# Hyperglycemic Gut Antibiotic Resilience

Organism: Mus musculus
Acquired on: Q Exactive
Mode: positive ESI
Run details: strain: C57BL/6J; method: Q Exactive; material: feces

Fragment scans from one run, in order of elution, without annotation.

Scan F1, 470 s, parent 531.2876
-----
  67.054; 12
  70.064; 15
  81.069; 18
  91.053; 12
  93.069; 9
  95.084; 15
  117.068; 9
  133.100; 23
  171.099; 8
  531.289; 100
-----

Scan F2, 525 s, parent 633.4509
-----
  70.065; 8
  81.070; 11
  86.097; 8
  93.070; 8
  95.086; 6
  109.101; 6
  117.149; 5
  335.197; 7
  348.367; 5
  633.452; 100
-----

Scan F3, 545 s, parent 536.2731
-----
  89.060; 9
  140.147; 5
  231.836; 5
  405.207; 8
  419.221; 8
  420.225; 12
  435.254; 9
  436.257; 15
  508.277; 12
  536.273; 100
-----
